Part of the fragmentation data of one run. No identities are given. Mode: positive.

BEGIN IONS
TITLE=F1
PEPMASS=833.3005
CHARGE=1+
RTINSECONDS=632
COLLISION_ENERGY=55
123.0533 8
178.0779 100
179.0862 64
180.0897 10
279.1796 12
302.1152 13
304.8741 16
330.1471 14
345.1589 12
359.1731 13
END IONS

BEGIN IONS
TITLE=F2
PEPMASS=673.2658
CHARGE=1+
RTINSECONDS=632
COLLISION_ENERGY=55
114.0665 5
178.0779 70
179.0858 100
180.0892 10
END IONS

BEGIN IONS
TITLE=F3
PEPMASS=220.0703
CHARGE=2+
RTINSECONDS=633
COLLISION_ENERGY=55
121.1014 5
178.0779 63
179.0860 100
180.0892 16
192.0334 67
193.0367 6
194.0491 8
203.1437 6
210.0440 28
212.0594 6
END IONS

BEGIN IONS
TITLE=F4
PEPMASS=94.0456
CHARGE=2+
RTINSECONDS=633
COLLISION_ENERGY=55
53.0394 34
55.0551 31
67.0550 90
71.0299 100
80.0350 43
91.0550 69
102.5097 50
105.0452 32
121.9582 35
148.9693 79
END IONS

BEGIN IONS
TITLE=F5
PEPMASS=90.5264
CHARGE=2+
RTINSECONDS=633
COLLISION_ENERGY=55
65.0394 19
68.5904 13
68.6753 15
72.9379 26
74.4474 12
77.6250 12
87.0048 32
113.9643 100
115.9647 22
131.9747 17
END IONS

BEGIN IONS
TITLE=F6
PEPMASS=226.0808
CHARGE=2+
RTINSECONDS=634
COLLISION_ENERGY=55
55.0551 27
57.0708 56
67.0551 63
69.0707 40
81.0706 43
95.0498 35
95.0862 37
140.0472 69
178.0778 66
179.0863 100
END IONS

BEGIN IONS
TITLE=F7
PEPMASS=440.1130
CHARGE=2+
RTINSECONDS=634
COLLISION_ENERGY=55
144.0811 5
178.0779 54
179.0858 100
180.0890 17
202.6753 5
283.2637 9
END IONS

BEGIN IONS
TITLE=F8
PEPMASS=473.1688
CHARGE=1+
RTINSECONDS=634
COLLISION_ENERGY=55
138.0552 5
178.0780 61
179.0860 100
180.0893 12
272.0919 5
304.8633 9
304.8844 4
END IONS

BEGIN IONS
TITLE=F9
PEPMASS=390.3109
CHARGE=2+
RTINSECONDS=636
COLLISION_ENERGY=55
73.0292 55
81.0706 52
84.0815 33
102.0919 47
123.1172 44
130.0866 100
178.0780 26
179.0860 44
311.2947 62
368.3530 20
END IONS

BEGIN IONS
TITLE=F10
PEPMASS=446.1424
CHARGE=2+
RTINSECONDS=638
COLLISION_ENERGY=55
178.0779 60
179.0859 100
180.0891 14
226.0868 5
228.1023 7
246.1129 4
295.1448 5
END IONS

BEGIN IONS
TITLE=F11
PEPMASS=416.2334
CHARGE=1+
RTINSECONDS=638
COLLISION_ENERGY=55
119.0859 27
120.0893 5
177.1388 14
178.0779 45
179.0858 100
180.0889 8
304.8821 5
END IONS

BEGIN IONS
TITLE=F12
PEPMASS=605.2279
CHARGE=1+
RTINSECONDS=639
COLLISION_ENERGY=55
74.0244 6
178.0780 50
179.0859 100
180.0892 8
END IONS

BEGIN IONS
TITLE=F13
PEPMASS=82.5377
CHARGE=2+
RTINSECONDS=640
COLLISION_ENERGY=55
55.0551 23
56.0503 79
56.9657 100
58.5055 6
67.5107 22
71.0299 34
76.5160 10
79.0186 10
82.5378 8
100.0249 12
END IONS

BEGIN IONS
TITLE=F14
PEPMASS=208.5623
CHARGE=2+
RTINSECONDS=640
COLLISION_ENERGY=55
56.9656 17
144.0335 6
153.0700 17
172.0284 13
178.0779 61
179.0860 100
180.0891 17
181.0650 64
190.0389 28
202.6554 7
END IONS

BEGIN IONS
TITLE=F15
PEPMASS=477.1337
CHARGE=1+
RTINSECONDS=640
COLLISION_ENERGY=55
137.0234 6
178.0779 81
179.0858 100
180.0890 9
199.0755 8
227.0701 5
255.0654 31
END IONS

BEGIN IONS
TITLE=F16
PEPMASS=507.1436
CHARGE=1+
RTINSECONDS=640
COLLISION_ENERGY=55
178.0778 77
179.0858 100
180.0894 9
197.0599 9
214.0625 5
225.0548 11
229.0862 7
242.0577 24
270.0524 53
285.0759 50
END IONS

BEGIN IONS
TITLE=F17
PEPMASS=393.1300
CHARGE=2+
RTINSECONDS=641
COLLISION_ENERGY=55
56.9656 15
57.0708 10
147.1172 13
149.0237 14
178.0780 41
179.0859 100
189.0438 10
241.0538 18
273.0434 21
305.0459 20
END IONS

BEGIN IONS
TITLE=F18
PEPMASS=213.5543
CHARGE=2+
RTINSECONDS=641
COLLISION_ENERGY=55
56.9656 23
69.0707 8
84.9604 11
171.0807 9
178.0779 82
179.0861 100
180.0895 14
204.0337 20
222.0441 70
240.0545 11
END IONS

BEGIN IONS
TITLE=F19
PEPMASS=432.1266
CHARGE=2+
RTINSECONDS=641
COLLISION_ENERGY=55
178.0779 64
179.0859 100
180.0892 13
203.2314 5
226.0863 8
228.1022 14
246.1129 5
272.0918 9
283.1447 4
END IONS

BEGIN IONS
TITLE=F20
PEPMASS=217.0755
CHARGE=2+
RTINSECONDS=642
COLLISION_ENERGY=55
56.9656 34
138.9946 11
158.0490 6
160.0646 6
178.0779 53
179.0859 100
180.0890 16
188.0598 9
END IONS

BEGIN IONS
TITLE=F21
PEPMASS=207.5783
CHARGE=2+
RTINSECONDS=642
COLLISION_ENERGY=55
56.9656 17
115.9644 10
144.0334 8
172.0285 7
178.0779 53
179.0858 100
180.0891 15
190.0388 39
202.7651 5
213.0549 5
END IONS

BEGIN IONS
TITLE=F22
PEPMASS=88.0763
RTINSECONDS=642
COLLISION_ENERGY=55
60.9522 1
70.0659 1
88.0763 100
END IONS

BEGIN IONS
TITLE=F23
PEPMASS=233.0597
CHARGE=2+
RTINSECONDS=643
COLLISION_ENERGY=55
56.9656 11
130.0655 23
178.0780 62
179.0860 100
180.0890 20
204.0335 13
215.0494 14
222.0440 28
243.0443 11
261.0544 11
END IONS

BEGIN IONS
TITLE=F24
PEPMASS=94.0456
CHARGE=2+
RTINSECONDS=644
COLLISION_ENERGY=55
53.0394 58
67.0550 100
71.0299 71
72.0287 29
80.0351 30
82.5378 61
91.0548 42
105.0452 30
130.9585 54
148.9691 78
END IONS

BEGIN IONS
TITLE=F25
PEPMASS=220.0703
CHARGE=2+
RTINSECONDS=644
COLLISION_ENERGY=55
174.0611 6
178.0779 60
179.0860 100
180.0892 13
192.0334 77
193.0371 6
194.0492 10
203.1432 19
203.2462 7
210.0439 30
END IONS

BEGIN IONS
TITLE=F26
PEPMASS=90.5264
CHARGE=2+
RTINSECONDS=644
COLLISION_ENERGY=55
72.9379 19
87.0047 32
88.0050 15
113.9641 100
115.9645 36
116.9722 13
117.9599 7
131.9746 24
133.9748 10
154.9903 8
END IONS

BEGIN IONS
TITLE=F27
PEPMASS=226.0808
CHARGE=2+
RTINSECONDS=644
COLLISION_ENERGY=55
55.0551 28
56.9657 30
57.0708 65
67.0550 34
69.0708 30
71.0864 23
81.0706 36
95.0862 36
178.0782 54
179.0861 100
END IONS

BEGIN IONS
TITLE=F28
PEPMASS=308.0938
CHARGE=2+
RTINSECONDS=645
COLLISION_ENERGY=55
56.9656 10
147.9916 5
172.0287 5
178.0780 69
179.0860 100
180.0889 13
190.0391 6
208.6691 5
215.0340 12
233.0452 17
END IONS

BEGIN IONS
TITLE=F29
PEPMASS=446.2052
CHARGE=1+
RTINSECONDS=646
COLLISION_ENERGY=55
81.0706 4
91.0578 4
105.0341 6
178.0779 81
179.0860 100
180.0892 16
224.0691 4
224.1369 15
228.1022 7
304.8740 13
END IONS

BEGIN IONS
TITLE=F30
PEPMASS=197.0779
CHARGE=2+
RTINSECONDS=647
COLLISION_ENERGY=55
56.9656 51
141.0698 13
144.0334 11
146.0490 18
152.0622 40
153.0702 100
169.0647 12
178.0781 38
179.0862 36
192.0544 11
END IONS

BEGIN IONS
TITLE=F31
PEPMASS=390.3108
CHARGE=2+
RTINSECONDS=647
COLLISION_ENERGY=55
73.0291 63
81.0705 50
84.0814 30
102.0918 50
123.1171 45
130.0865 100
149.0235 26
178.0779 19
179.0858 33
311.2945 54
END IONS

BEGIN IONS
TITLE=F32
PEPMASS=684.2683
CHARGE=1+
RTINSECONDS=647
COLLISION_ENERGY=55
60.9625 9
110.0532 7
178.0779 69
179.0861 100
180.0890 11
218.0282 7
243.7659 7
273.0419 7
358.1729 7
503.5243 8
END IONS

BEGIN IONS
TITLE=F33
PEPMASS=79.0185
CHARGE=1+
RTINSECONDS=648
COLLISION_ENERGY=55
53.0029 61
56.9657 59
63.9985 68
71.2257 50
71.2455 55
71.4478 49
72.9379 64
76.5159 59
77.4371 52
79.0219 100
END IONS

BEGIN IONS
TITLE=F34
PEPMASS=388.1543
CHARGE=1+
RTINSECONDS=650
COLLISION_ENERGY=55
120.0814 10
165.0700 6
169.1384 5
178.0779 91
179.0861 100
180.0890 20
229.0856 5
272.0924 10
304.8560 9
304.8775 37
END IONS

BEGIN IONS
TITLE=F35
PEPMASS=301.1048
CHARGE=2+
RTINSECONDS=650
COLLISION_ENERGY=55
56.9657 7
57.0708 9
69.0707 6
157.0653 6
158.0491 14
178.0779 68
179.0860 100
180.0892 13
201.0549 24
219.0658 9
END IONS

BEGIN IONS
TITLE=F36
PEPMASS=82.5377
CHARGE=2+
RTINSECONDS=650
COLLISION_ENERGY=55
55.0551 22
56.0503 44
56.9656 100
67.5107 15
71.0299 20
76.5160 9
79.0186 7
80.0351 13
82.5378 5
100.0249 9
END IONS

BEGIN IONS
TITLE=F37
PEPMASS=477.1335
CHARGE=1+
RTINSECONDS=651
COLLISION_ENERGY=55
137.0235 11
178.0779 77
179.0858 100
180.0892 7
181.0650 6
199.0755 19
227.0705 7
255.0653 46
END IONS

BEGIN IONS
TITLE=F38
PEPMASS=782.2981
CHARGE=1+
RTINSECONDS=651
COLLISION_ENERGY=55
178.0778 64
179.0858 100
180.0890 10
249.1689 23
275.1482 7
279.1791 13
304.8771 38
471.2384 13
569.5482 6
614.6890 6
END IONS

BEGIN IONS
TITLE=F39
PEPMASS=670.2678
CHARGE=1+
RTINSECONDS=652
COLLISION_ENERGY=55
119.0860 10
129.1196 6
135.8860 6
178.0777 67
179.0858 100
180.0890 10
184.7885 5
357.0973 7
375.1548 9
END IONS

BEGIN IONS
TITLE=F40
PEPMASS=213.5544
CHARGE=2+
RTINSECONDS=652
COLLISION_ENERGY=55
56.9656 34
57.0708 11
84.9603 19
178.0780 100
179.0861 99
180.0894 13
203.2793 15
204.0336 21
222.0440 58
304.8721 14
END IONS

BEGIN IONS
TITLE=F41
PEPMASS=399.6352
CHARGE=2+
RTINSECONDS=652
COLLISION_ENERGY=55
119.0858 5
178.0779 63
179.0860 100
180.0892 13
203.6119 7
211.0760 5
228.1019 5
229.0863 6
272.0917 17
290.1026 5
END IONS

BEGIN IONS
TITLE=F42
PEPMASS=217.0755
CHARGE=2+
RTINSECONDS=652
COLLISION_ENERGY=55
56.9656 36
91.0548 4
138.9947 11
158.0489 6
160.0648 8
178.0779 58
179.0859 100
180.0891 17
188.0593 7
304.8719 10
END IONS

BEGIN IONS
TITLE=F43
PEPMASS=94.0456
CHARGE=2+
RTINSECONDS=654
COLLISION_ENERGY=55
53.0394 33
55.0550 57
67.0550 90
71.0299 100
71.0923 31
74.0192 31
91.0017 34
91.0548 72
130.9584 40
148.9690 83
END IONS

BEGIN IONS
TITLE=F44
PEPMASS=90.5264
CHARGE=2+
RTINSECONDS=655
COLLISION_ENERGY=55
65.0394 10
72.9378 26
87.0046 37
96.0098 10
97.0101 14
98.5125 11
113.9641 100
115.9645 41
116.9724 15
131.9744 30
END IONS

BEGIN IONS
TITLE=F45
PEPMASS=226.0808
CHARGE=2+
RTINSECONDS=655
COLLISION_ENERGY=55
57.0707 100
67.0551 38
69.0707 38
81.0706 30
83.0863 27
95.0862 29
134.0969 27
178.0779 72
179.0859 98
204.2900 34
END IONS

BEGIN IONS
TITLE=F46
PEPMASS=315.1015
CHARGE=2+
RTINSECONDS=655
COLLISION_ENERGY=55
56.9656 15
178.0779 69
179.0858 100
180.0893 9
185.0600 6
186.0442 6
203.0702 9
203.8929 5
229.0497 17
247.0599 15
END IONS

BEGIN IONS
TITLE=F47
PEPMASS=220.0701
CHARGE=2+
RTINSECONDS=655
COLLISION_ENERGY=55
174.0250 5
178.0779 61
179.0859 100
180.0892 14
192.0334 63
193.0369 5
194.0489 12
203.1430 11
210.0440 29
212.0596 5
END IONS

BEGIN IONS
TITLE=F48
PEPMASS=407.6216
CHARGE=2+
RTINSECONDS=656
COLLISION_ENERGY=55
56.9656 14
165.0701 13
178.0780 53
179.0859 100
180.0891 13
186.0441 9
202.5338 9
204.0551 7
229.0500 15
247.0603 14
END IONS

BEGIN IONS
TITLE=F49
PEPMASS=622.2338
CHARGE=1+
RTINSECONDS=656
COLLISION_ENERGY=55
141.0701 35
167.0733 25
168.0575 4
168.0811 34
169.0651 10
178.0780 24
179.0860 38
180.0894 4
196.0760 100
197.0797 6
END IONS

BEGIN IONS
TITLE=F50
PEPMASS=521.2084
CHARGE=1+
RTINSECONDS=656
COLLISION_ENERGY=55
67.0550 4
84.0814 5
95.0497 100
178.0779 45
179.0860 75
180.0892 15
203.2400 10
304.8668 6
END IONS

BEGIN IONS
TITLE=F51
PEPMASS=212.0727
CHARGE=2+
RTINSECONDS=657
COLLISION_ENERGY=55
56.9656 17
149.0276 10
167.0382 23
169.0173 5
176.0386 5
178.0542 19
178.0779 60
179.0859 100
180.0891 15
196.0647 7
END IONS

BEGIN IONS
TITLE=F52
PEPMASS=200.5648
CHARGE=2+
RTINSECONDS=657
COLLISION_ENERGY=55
91.0549 19
105.0703 12
131.9745 21
149.9850 11
165.0000 10
165.0704 13
178.0779 100
179.0863 95
180.0892 19
192.0333 22
END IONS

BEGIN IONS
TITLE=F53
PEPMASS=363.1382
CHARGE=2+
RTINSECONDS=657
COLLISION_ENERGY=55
56.9656 7
149.0277 8
167.0382 15
178.0542 23
178.0779 77
179.0859 100
180.0891 13
196.0647 7
241.0538 8
273.0435 11
END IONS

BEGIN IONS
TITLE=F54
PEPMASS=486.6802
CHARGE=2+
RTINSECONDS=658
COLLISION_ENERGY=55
105.0704 14
178.0780 52
179.0860 100
180.0893 12
186.0445 5
203.0706 5
203.1456 5
229.0499 19
247.0605 20
273.0400 6
END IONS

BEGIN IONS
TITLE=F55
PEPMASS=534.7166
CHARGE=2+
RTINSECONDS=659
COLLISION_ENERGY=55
149.0276 7
167.0382 13
178.0542 26
178.0779 56
179.0859 100
180.0891 13
196.0649 8
241.0538 8
273.0437 8
344.1327 9
END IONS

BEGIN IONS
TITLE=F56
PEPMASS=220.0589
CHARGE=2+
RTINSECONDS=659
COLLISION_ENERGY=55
91.0549 15
105.0704 15
149.0051 12
165.0000 13
165.0702 11
178.0780 69
179.0860 100
180.0893 16
192.0335 16
203.1431 7
END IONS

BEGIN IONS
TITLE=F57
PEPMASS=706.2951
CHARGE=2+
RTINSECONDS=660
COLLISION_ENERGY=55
149.0276 7
167.0381 10
178.0542 29
178.0779 55
179.0858 100
180.0892 11
196.0648 8
241.0538 7
273.0437 7
344.1324 12
END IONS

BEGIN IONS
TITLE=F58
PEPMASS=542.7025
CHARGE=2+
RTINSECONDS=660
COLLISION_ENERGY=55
178.0779 71
179.0859 100
180.0892 12
183.9820 5
194.0267 6
211.9770 8
239.0157 5
342.0943 7
END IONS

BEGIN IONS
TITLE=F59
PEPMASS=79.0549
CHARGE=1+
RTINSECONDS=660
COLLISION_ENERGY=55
51.0238 6
53.0030 4
53.0395 26
55.0186 4
56.5403 4
56.7898 3
56.9657 5
74.3006 4
77.0392 14
79.0549 100
END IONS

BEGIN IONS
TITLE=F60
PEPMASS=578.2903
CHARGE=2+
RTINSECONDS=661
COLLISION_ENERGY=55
105.0704 15
128.0021 6
169.0289 4
178.0779 44
179.0859 100
180.0892 16
187.0392 10
213.0184 10
231.0291 18
END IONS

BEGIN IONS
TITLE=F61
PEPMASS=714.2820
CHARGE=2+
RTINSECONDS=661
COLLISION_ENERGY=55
164.9999 4
178.0779 67
179.0859 100
180.0891 12
194.0265 7
211.9769 9
239.0155 5
313.0677 4
342.0942 13
END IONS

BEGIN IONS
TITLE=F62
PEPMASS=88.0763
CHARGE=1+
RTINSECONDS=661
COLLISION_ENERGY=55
70.0659 1
80.9261 1
88.0763 100
END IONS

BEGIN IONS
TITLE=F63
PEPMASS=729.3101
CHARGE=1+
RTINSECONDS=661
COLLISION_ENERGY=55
72.0815 7
127.0869 5
151.0868 51
155.1181 8
178.0779 48
179.0858 100
180.0891 7
END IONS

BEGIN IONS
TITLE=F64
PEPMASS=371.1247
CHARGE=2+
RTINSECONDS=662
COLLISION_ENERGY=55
81.0706 11
84.0814 16
95.0862 7
109.1016 5
120.0578 5
165.0700 5
178.0780 51
179.0862 100
180.0892 75
181.0927 10
END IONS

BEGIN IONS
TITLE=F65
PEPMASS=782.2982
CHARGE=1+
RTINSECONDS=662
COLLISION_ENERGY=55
56.9656 5
178.0780 69
179.0859 100
180.0892 14
249.1691 26
275.1483 5
279.1794 14
304.8813 11
305.1593 6
471.2365 16
END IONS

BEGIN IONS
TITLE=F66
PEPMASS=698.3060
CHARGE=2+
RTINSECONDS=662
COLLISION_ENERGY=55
162.0766 8
178.0780 58
179.0859 100
180.0887 18
END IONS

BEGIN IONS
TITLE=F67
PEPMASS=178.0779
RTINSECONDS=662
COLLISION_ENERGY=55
152.0621 1
176.0623 1
178.0776 100
END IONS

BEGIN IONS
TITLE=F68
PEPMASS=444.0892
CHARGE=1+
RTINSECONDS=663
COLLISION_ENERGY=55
165.0701 9
178.0779 55
179.0859 100
180.0891 9
202.9665 5
304.8757 4
END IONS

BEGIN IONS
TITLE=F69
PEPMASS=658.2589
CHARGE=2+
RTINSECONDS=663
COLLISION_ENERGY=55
105.0704 15
178.0779 49
179.0859 100
180.0891 10
186.0441 5
229.0499 18
247.0603 17
255.0294 4
273.0399 9
END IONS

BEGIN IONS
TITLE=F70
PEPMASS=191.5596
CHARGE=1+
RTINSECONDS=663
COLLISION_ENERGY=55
56.9656 26
149.0276 7
167.0382 18
169.0175 7
169.0651 6
178.0541 7
178.0779 100
179.0863 65
180.0892 12
187.0279 5
END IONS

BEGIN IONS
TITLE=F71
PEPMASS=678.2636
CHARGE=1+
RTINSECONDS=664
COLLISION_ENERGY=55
72.0815 13
76.0222 5
120.0117 7
178.0779 37
179.0858 100
180.0890 7
END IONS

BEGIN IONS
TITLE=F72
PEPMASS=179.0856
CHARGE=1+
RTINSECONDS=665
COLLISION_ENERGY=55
177.0701 2
179.0859 100
END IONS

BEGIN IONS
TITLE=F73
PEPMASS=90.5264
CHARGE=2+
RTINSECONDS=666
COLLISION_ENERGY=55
65.0394 13
72.9379 20
87.0046 36
88.0049 15
113.9641 100
115.9645 43
116.9723 15
117.9598 11
131.9745 35
154.9905 12
END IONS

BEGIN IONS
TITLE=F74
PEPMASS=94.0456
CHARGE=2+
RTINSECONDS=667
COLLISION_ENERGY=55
53.0394 62
67.0551 90
71.0299 43
74.2724 36
80.0350 33
80.7586 34
80.8744 34
91.0548 100
105.0452 35
127.0863 32
END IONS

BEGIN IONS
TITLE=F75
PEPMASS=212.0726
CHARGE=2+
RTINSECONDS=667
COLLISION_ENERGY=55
56.9656 19
149.0276 14
167.0381 24
169.0173 5
176.0384 5
178.0541 20
178.0779 64
179.0858 100
180.0890 15
196.0647 8
END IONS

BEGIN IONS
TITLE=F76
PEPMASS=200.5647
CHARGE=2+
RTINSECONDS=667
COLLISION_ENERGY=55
91.0548 33
105.0703 9
131.9746 13
149.0050 11
165.0000 17
165.0698 15
178.0780 100
179.0863 90
180.0892 27
207.0670 13
END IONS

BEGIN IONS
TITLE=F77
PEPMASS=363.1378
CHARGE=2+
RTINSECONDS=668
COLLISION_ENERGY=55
56.9656 6
149.0275 13
167.0381 19
178.0542 25
178.0779 78
179.0859 100
180.0891 13
196.0646 9
241.0536 10
273.0437 11
END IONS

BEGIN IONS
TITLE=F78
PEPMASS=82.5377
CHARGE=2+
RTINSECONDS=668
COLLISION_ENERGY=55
55.0551 29
56.0503 100
56.9656 62
66.0497 4
67.0425 4
67.5106 14
71.0299 14
76.5157 8
80.0350 8
100.0249 5
END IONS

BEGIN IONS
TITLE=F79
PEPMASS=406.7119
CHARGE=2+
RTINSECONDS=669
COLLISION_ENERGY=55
56.9656 7
105.0703 18
128.0019 5
169.0285 4
178.0779 52
179.0858 100
180.0889 11
187.0393 7
213.0184 10
231.0287 13
END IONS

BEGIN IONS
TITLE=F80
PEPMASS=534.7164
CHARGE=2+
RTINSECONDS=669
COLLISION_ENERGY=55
149.0276 7
167.0381 13
178.0541 26
178.0779 60
179.0858 100
180.0891 15
196.0646 8
241.0538 8
273.0434 9
344.1324 8
END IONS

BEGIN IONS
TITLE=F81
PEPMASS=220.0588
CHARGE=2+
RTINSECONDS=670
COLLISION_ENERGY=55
91.0549 15
105.0704 14
149.0051 11
165.0000 13
165.0702 8
178.0780 61
179.0860 100
180.0892 15
192.0334 14
203.1434 9
END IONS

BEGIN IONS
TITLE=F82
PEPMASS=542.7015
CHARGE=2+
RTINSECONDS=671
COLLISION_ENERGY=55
165.0699 4
178.0780 64
179.0859 100
180.0890 13
211.9770 7
304.8731 6
342.0941 6
END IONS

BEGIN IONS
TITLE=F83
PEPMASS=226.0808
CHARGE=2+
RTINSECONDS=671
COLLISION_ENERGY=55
67.0551 25
81.0705 26
91.0549 27
93.0705 20
95.0861 24
134.0969 20
178.0779 58
179.0864 100
180.0892 40
304.8760 73
END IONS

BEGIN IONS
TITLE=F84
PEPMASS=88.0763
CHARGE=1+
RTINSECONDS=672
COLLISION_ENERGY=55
65.9028 1
70.0659 1
88.0764 100
END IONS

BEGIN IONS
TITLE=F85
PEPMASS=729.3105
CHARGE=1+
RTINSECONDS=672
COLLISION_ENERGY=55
72.0815 8
95.0609 4
127.0869 4
151.0868 52
155.1181 9
178.0779 41
179.0857 100
180.0891 5
END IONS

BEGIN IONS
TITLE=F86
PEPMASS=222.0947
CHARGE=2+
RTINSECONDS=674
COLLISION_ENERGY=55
58.0660 16
73.0475 29
91.0579 100
135.0443 20
163.0392 16
178.0780 40
179.0865 40
180.0083 39
205.0036 17
225.0428 38
END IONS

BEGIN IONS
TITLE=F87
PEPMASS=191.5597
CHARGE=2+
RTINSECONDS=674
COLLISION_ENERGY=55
56.9656 27
105.0704 7
133.0652 7
149.0276 11
165.0701 8
167.0382 25
178.0541 16
178.0779 94
179.0861 100
180.0891 15
END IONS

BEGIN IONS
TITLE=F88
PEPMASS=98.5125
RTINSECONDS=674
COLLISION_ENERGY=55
56.9430 13
56.9656 100
57.9356 26
66.0641 11
72.9378 25
END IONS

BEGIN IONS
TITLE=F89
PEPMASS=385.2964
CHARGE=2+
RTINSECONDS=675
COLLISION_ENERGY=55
81.0705 35
84.0814 13
102.0918 26
120.0578 100
123.1171 33
178.0780 39
179.0859 62
304.8655 19
310.3108 26
311.2945 36
END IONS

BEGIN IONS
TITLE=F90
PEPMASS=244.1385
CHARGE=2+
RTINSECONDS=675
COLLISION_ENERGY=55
56.9657 69
57.0707 44
70.0659 48
95.0862 44
120.0809 54
149.0280 34
154.0739 54
167.0382 100
178.0780 42
179.0860 46
END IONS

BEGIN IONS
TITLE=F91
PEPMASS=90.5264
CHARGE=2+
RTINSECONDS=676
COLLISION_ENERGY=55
72.9379 19
87.0047 31
88.0049 16
97.0101 15
113.9641 100
115.9645 54
116.9723 15
117.9598 12
131.9745 32
133.9749 14
END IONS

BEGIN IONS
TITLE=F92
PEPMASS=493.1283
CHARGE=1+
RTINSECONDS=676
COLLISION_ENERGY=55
153.0185 6
165.0700 5
178.0779 92
179.0858 100
180.0891 6
215.0703 4
271.0602 20
END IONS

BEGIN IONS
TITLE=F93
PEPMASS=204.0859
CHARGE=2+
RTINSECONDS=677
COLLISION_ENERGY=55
91.0549 22
113.9640 36
118.0656 41
132.0809 16
144.0810 28
146.0602 96
149.0234 36
178.0780 77
179.0860 100
180.0889 20
END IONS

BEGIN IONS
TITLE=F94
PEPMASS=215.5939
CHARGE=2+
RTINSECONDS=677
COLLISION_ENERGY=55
56.9656 17
158.0490 7
160.0648 12
162.0804 8
178.0779 49
179.0859 100
180.0894 16
203.8786 4
206.0702 18
224.0810 7
END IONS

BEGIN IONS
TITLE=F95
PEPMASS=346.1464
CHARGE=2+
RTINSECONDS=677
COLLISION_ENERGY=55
56.9657 5
167.0381 7
178.0544 9
178.0779 75
179.0859 100
180.0890 20
206.0708 5
241.0538 13
255.0331 5
273.0435 12
END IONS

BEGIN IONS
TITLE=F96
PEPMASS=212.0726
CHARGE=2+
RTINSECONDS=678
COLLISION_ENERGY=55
56.9656 18
149.0276 11
167.0381 22
169.0175 6
176.0384 4
178.0541 20
178.0779 60
179.0858 100
180.0891 15
196.0646 7
END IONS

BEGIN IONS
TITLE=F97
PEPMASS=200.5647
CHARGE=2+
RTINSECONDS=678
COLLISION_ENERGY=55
91.0548 23
105.0703 12
115.9798 14
131.9744 25
149.9850 17
165.0000 13
165.0703 11
178.0780 100
179.0865 83
180.0892 19
END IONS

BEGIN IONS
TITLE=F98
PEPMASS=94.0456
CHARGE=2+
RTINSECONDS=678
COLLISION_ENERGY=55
53.0395 50
65.5972 27
67.0550 100
71.0299 59
74.2296 28
91.0548 65
105.0452 28
148.9690 36
159.3329 29
167.1732 25
END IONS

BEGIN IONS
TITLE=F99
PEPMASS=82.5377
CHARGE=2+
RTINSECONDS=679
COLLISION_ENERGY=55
55.0551 19
56.0503 100
56.9656 44
67.5107 8
71.0299 8
END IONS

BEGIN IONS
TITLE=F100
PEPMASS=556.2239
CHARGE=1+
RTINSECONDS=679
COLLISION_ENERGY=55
95.0610 13
112.0874 4
178.0779 61
179.0858 100
180.0891 7
END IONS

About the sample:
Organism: Bacteroides fragilis
Acquired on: Thermo Q-Exactive HF
Study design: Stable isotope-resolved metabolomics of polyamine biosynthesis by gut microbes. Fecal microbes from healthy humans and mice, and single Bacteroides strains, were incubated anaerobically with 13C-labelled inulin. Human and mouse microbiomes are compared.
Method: Fmoc-derivatization-LC-HRMS
Treatment: 13C-labelled inulin tracer
Material: microbial cells
Time: 24 h
Strain: ATCC 25285
Dataset: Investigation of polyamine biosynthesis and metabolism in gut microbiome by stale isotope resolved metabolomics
